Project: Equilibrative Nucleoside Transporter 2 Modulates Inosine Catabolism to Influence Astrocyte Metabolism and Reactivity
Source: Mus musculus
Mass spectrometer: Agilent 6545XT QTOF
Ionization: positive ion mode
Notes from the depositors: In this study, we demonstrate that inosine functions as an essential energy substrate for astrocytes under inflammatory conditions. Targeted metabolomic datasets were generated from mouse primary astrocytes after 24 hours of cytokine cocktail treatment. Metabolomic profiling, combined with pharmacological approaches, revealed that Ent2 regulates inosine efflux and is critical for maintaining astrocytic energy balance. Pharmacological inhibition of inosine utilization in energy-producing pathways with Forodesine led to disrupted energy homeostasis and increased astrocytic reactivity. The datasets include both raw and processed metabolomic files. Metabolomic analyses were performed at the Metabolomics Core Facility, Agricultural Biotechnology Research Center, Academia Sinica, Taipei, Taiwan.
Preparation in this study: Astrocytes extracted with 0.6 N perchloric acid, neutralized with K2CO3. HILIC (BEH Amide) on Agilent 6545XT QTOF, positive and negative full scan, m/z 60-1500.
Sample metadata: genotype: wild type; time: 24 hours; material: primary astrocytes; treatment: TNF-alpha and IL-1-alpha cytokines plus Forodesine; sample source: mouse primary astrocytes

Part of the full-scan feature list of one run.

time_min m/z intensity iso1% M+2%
2.08 71.037 9.7e2 - -
2.08 124.041 9.0e2 - -
2.08 234.040 8.5e2 - -
2.08 126.037 7.6e2 - -
2.08 289.040 7.0e2 - -
2.09 230.046 1.3e3 - -
2.09 342.043 7.8e2 - -
2.09 196.066 6.7e2 - -
2.09 194.070 5.6e2 - -
2.10 336.052 9.8e2 - -
2.10 246.169 5.3e2 - -
2.10 95.024 4.0e2 - -
2.10 249.070 3.3e2 - -
2.10 150.022 6.7e2 - -
2.11 83.911 1.4e3 - -
2.11 236.998 5.0e2 - -
2.11 235.002 4.2e2 - -
2.11 341.007 4.1e2 - -
2.11 165.054 2.9e2 - -
2.12 343.005 8.7e2 - -
2.12 290.002 8.1e2 - -
2.12 197.973 5.5e2 - -
2.12 288.005 5.2e2 - -
2.12 85.910 4.9e2 - -
2.12 185.993 4.5e2 - -
2.12 93.019 3.6e2 - -
2.12 360.977 3.5e2 - -
2.13 78.984 7.1e2 - -
2.13 345.001 6.8e2 - -
2.13 119.035 5.3e2 - -
2.13 204.925 3.9e2 - -
2.13 347.960 3.7e2 - -
2.13 358.978 3.6e2 - -
2.14 399.346 9.2e2 - -
2.14 199.970 5.4e2 - -
2.14 188.951 5.1e2 - -
2.14 291.999 5.1e2 - -
2.14 233.004 4.9e2 - -
2.14 425.362 4.7e2 - -
2.14 83.085 4.0e2 - -
2.14 57.043 3.5e2 - -
2.14 57.070 2.6e2 - -
2.15 110.045 7.8e2 - -
2.15 96.922 7.0e2 - -
2.15 137.097 4.9e2 - -
2.15 202.927 4.9e2 - -
2.15 186.954 4.6e2 - -
2.15 82.945 4.0e2 - -
2.15 229.155 2.7e2 - -
2.15 112.895 8.9e2 - -
2.15 111.080 7.9e2 - -
2.15 427.377 6.3e2 - -
2.16 80.948 1.0e3 - -
2.16 152.070 5.6e2 - -
2.16 124.076 5.1e2 - -
2.16 314.091 4.8e2 - -
2.16 108.045 3.0e2 - -
2.17 615.401 6.1e2 - -
2.17 80.050 6.0e2 - -
2.17 71.086 3.0e2 - -
2.17 226.107 2.5e2 - -
2.18 90.037 5.5e2 - -
2.18 173.009 5.3e2 - -
2.18 57.034 5.0e2 - -
2.18 144.011 4.6e2 - -
2.18 121.064 3.5e2 - -
2.19 170.044 7.1e2 - -
2.19 111.044 5.3e2 - -
2.19 114.893 4.3e2 - -
2.19 139.032 3.8e2 - -
2.19 139.094 3.6e2 - -
2.19 112.076 3.1e2 - -
2.20 86.990 1.2e3 - -
2.20 102.055 1.1e3 - -
2.20 73.011 9.7e2 - -
2.20 93.070 8.7e2 - -
2.20 85.028 8.4e2 - -
2.20 183.076 7.8e2 - -
2.20 109.101 7.4e2 - -
2.20 315.111 6.5e2 - -
2.20 171.059 5.6e2 - -
2.20 190.015 5.4e2 - -
2.20 232.128 5.2e2 - -
2.20 239.046 5.0e2 - -
2.20 130.050 4.0e2 - -
2.20 141.102 3.2e2 - -
2.20 70.065 1.3e3 - -
2.20 157.043 6.3e2 - -
2.20 199.090 4.4e2 - -
2.20 122.096 4.4e2 - -
2.20 83.050 4.3e2 - -
2.20 210.050 4.0e2 - -
2.20 124.086 4.0e2 - -
2.21 131.049 1.0e3 - -
2.21 243.040 6.2e2 - -
2.21 123.116 5.1e2 - -
2.21 174.002 3.7e2 - -
2.21 358.206 3.1e2 - -
2.22 107.049 1.2e3 - -
2.22 74.060 3.1e2 - -
2.23 127.075 6.8e2 - -
2.23 156.048 6.5e2 - -
2.23 242.131 5.4e2 - -
2.23 89.059 3.0e2 - -
2.24 231.134 1.3e3 - -
2.24 89.042 6.8e2 - -
2.24 239.186 6.6e2 - -
2.24 247.073 5.3e2 - -
2.24 125.096 3.8e2 - -
2.25 77.038 1.4e3 - -
2.25 79.054 9.5e2 - -
2.25 91.054 9.4e2 - -
2.25 115.076 9.2e2 - -
2.25 147.988 6.9e2 - -
2.25 297.154 5.8e2 - -
2.25 144.081 4.5e2 - -
2.25 157.086 3.4e2 - -
2.25 149.059 3.2e2 - -
2.25 276.175 3.2e2 - -
2.25 117.057 3.0e2 - -
2.26 356.034 1.3e3 - -
2.26 168.065 1.1e3 - -
2.26 95.060 9.7e2 - -
2.26 146.060 9.2e2 - -
2.26 196.053 5.7e2 - -
2.26 421.328 4.8e2 - -
2.26 303.143 3.6e2 - -
2.27 240.043 1.1e3 - -
2.27 253.075 9.5e2 - -
2.27 156.077 5.5e2 - -
2.27 118.065 4.8e2 - -
2.27 130.065 4.8e2 - -
2.27 165.054 3.5e2 - -
2.28 132.080 1.1e3 - -
2.28 242.126 8.6e2 - -
2.28 326.091 6.2e2 - -
2.28 227.095 5.7e2 - -
2.28 153.091 5.5e2 - -
2.28 183.102 5.0e2 - -
2.28 181.123 4.0e2 - -
2.28 143.072 2.9e2 - -
2.29 205.097 7.1e2 - -
2.29 129.101 4.3e2 - -
2.29 195.138 3.9e2 - -
2.29 225.080 3.6e2 - -
2.29 142.065 3.2e2 - -
2.29 447.343 3.2e2 - -
2.30 201.101 1.1e3 - -
2.30 121.101 7.3e2 - -
2.30 182.080 6.2e2 - -
2.30 251.982 4.3e2 - -
2.30 269.088 3.7e2 - -
2.30 112.094 3.3e2 - -
2.30 179.106 3.0e2 - -
2.31 253.128 5.9e2 - -
2.31 358.135 5.5e2 - -
2.31 137.097 5.1e2 - -
2.31 180.102 4.4e2 - -
2.31 190.012 2.8e2 - -
2.32 81.070 8.9e2 - -
2.33 159.028 9.9e2 - -
2.33 82.998 6.3e2 - -
2.33 162.021 4.6e2 - -
2.33 167.068 3.9e2 - -
2.33 108.080 2.4e2 - -
2.34 355.117 1.0e3 - -
2.34 156.139 3.3e2 - -
2.34 229.027 3.2e2 - -
2.34 139.050 6.6e2 - -
2.34 173.037 4.7e2 - -
2.34 222.112 4.2e2 - -
2.34 215.138 3.5e2 - -
2.34 237.194 3.4e2 - -
2.35 246.067 1.3e3 - -
2.35 168.011 8.2e2 - -
2.35 228.097 7.1e2 - -
2.35 395.089 6.4e2 - -
2.35 124.024 6.3e2 - -
2.35 359.126 4.0e2 - -
2.35 219.042 3.6e2 - -
2.36 240.077 1.3e3 - -
2.36 100.040 1.2e3 - -
2.36 306.049 1.1e3 - -
2.36 250.080 9.5e2 - -
2.36 213.032 8.7e2 - -
2.36 98.006 8.5e2 - -
2.36 101.071 6.3e2 - -
2.36 380.117 4.2e2 - -
2.36 89.042 3.2e2 - -
2.36 325.167 3.1e2 - -
2.36 157.043 3.0e2 - -
2.37 386.083 9.2e2 - -
2.37 222.084 9.1e2 - -
2.37 111.080 7.8e2 - -
2.37 322.022 5.9e2 - -
2.37 156.047 5.3e2 - -
2.37 247.057 4.9e2 - -
2.37 126.001 4.7e2 - -
2.37 102.001 4.7e2 - -
2.37 170.128 4.5e2 - -
2.37 324.006 4.1e2 - -
2.37 183.079 4.1e2 - -
2.37 95.049 3.3e2 - -
2.38 95.086 1.0e3 - -
2.38 128.016 6.8e2 - -
2.38 159.059 6.6e2 - -
2.38 125.060 3.9e2 - -
2.38 157.086 3.4e2 - -
2.38 188.037 3.3e2 - -
2.38 276.180 3.0e2 - -
2.39 95.024 6.1e2 - -
2.39 173.074 4.2e2 - -
2.39 308.046 4.2e2 - -
2.39 356.137 4.0e2 - -
2.39 135.080 3.0e2 - -
2.39 413.265 2.8e2 - -
2.39 166.061 2.7e2 - -
2.39 202.106 8.6e2 - -
2.39 184.096 6.2e2 - -
2.39 223.020 4.6e2 - -
2.39 133.104 3.8e2 - -
2.39 83.049 3.3e2 - -
2.40 187.108 1.2e3 - -
2.40 127.086 1.1e3 - -
2.40 90.055 8.5e2 - -
2.40 113.059 8.3e2 - -
2.40 103.039 5.8e2 - -
2.40 231.083 5.5e2 - -
2.40 225.131 5.3e2 - -
2.40 87.044 4.7e2 - -
2.40 209.100 4.1e2 - -
2.41 169.097 6.1e2 - -
2.41 163.096 3.9e2 - -
2.41 59.049 3.7e2 - -
2.41 183.087 3.7e2 - -
2.41 250.986 3.4e2 - -
2.42 144.927 9.4e2 - -
2.42 75.092 3.3e2 - -
2.42 211.134 2.8e2 - -
2.43 85.084 1.2e3 - -
2.43 109.076 6.6e2 - -
2.43 266.074 6.1e2 - -
2.43 89.059 3.2e2 - -
2.44 85.065 5.3e2 - -
2.44 269.161 4.5e2 - -
2.44 196.169 3.2e2 - -
2.44 194.117 8.7e2 - -
2.44 229.062 4.4e2 - -
2.44 143.026 2.7e2 - -
2.45 160.901 4.3e2 - -
2.46 134.081 1.2e3 - -
2.46 209.053 4.6e2 - -
2.46 156.029 3.6e2 - -
2.46 169.061 3.5e2 - -
2.48 372.248 5.2e2 - -
2.48 162.013 5.0e2 - -
2.49 202.179 6.3e2 - -
2.49 155.107 3.7e2 - -
2.49 82.065 6.9e2 - -
2.49 113.016 6.4e2 - -
2.49 233.014 5.8e2 - -
2.49 231.025 3.8e2 - -
2.49 296.243 3.1e2 - -
2.50 69.070 9.7e2 - -
2.50 262.002 9.0e2 - -
2.50 183.002 8.6e2 - -
2.50 198.196 8.3e2 - -
2.50 107.049 8.2e2 - -
2.50 106.066 7.2e2 - -
2.50 275.979 6.2e2 - -
2.50 229.129 5.4e2 - -
2.50 141.010 5.2e2 - -
2.50 337.141 4.9e2 - -
2.50 497.020 4.7e2 - -
2.50 155.007 4.5e2 - -
2.50 156.112 3.8e2 - -
2.50 234.091 3.7e2 - -
2.50 159.120 3.5e2 - -
2.51 125.015 8.5e2 - -
2.51 182.001 5.9e2 - -
2.51 116.071 4.0e2 - -
2.51 181.124 3.9e2 - -
2.51 148.039 3.7e2 - -
2.51 179.107 2.7e2 - -
2.52 101.017 1.0e3 - -
2.52 94.041 6.6e2 - -
2.52 155.026 5.6e2 - -
2.52 198.122 4.4e2 - -
2.52 228.006 4.1e2 - -
2.52 156.076 4.0e2 - -
2.52 112.095 3.8e2 - -
2.53 76.997 1.1e3 - -
2.53 96.080 6.4e2 - -
2.53 180.077 4.9e2 - -
2.53 128.125 3.6e2 - -
2.53 83.050 3.2e2 - -
2.53 182.081 3.2e2 - -
2.54 77.981 1.1e3 - -
2.54 104.053 1.0e3 - -
2.54 150.058 8.7e2 - -
2.54 204.225 6.8e2 - -
2.54 111.080 6.4e2 - -
2.54 261.174 3.0e2 - -
2.54 211.133 2.8e2 - -
2.54 133.031 1.2e3 - -
2.54 110.096 9.0e2 - -
2.54 281.987 4.5e2 - -
2.54 134.118 4.3e2 - -
2.54 220.144 4.3e2 - -
2.55 374.023 1.3e3 - -
2.55 56.049 1.1e3 - -
2.55 205.993 9.2e2 - -
2.55 125.071 6.9e2 - -
2.55 175.053 6.6e2 - -
2.55 157.043 5.5e2 - -
2.55 103.039 5.4e2 - -
2.55 100.021 5.3e2 - -
2.55 169.061 5.0e2 - -
2.55 451.167 4.2e2 - -
2.55 281.146 3.4e2 - -
2.55 57.034 3.4e2 - -
2.56 394.120 1.1e3 - -
2.56 196.144 8.9e2 - -
2.56 217.027 8.4e2 - -
2.56 237.036 7.7e2 - -
2.56 76.987 4.1e2 - -
2.56 142.141 3.8e2 - -
2.56 205.045 3.8e2 - -
2.56 242.137 3.8e2 - -
2.56 290.062 3.4e2 - -
2.57 159.168 1.1e3 - -
2.57 159.065 1.1e3 - -
2.57 114.092 1.0e3 - -
2.57 237.194 3.4e2 - -
2.58 100.040 6.8e2 - -
2.58 313.186 4.9e2 - -
2.59 201.087 1.2e3 - -
2.59 393.088 9.2e2 - -
2.59 331.109 8.0e2 - -
2.59 128.070 6.5e2 - -
2.59 96.068 5.9e2 - -
2.59 144.065 4.1e2 - -
2.59 109.039 3.7e2 - -
2.59 215.102 3.6e2 - -
2.59 130.050 1.2e3 - -
2.59 219.043 1.1e3 - -
2.59 100.076 8.9e2 - -
2.59 283.069 8.5e2 - -
2.59 74.060 3.9e2 - -
2.59 83.085 3.7e2 - -
2.59 186.075 3.6e2 - -
2.61 98.061 3.5e2 - -
2.61 73.064 3.1e2 - -
2.62 178.086 9.3e2 - -
2.62 156.139 5.5e2 - -
2.62 124.077 5.5e2 - -
2.62 152.057 5.2e2 - -
2.62 160.096 4.9e2 - -
2.62 425.361 4.2e2 - -
2.63 75.055 1.4e3 - -
2.63 303.185 1.2e3 - -
2.63 102.055 9.6e2 - -
2.63 167.107 7.7e2 - -
2.63 83.050 4.8e2 - -
2.63 204.086 4.1e2 - -
2.63 218.113 3.8e2 - -
2.64 143.117 6.4e2 - -
2.64 194.102 5.0e2 - -
2.64 123.116 4.2e2 - -
2.64 142.122 3.6e2 - -
2.64 99.044 8.7e2 - -
2.64 176.091 3.8e2 - -
2.64 88.039 2.9e2 - -
2.65 169.085 7.4e2 - -
2.65 130.086 5.6e2 - -
2.65 144.927 4.9e2 - -
2.65 250.987 3.3e2 - -
2.65 146.118 2.5e2 - -
2.66 223.976 8.6e2 - -
2.66 251.982 5.2e2 - -
2.66 122.096 4.9e2 - -
2.66 391.283 4.8e2 - -
2.66 231.025 4.4e2 - -
2.67 109.064 6.6e2 - -
2.67 152.070 6.3e2 - -
2.67 126.066 5.7e2 - -
2.67 140.069 5.0e2 - -
2.67 166.086 4.4e2 - -
2.67 112.076 4.4e2 - -
2.67 169.132 3.8e2 - -
2.67 157.086 3.4e2 - -
2.68 81.045 5.3e2 - -
2.68 155.070 5.1e2 - -
2.68 108.044 3.9e2 - -
2.69 123.055 1.1e3 - -
2.69 99.055 6.3e2 - -
2.69 84.974 4.6e2 - -
2.69 130.159 8.8e2 - -
2.69 55.054 6.9e2 - -
2.69 112.095 3.5e2 - -
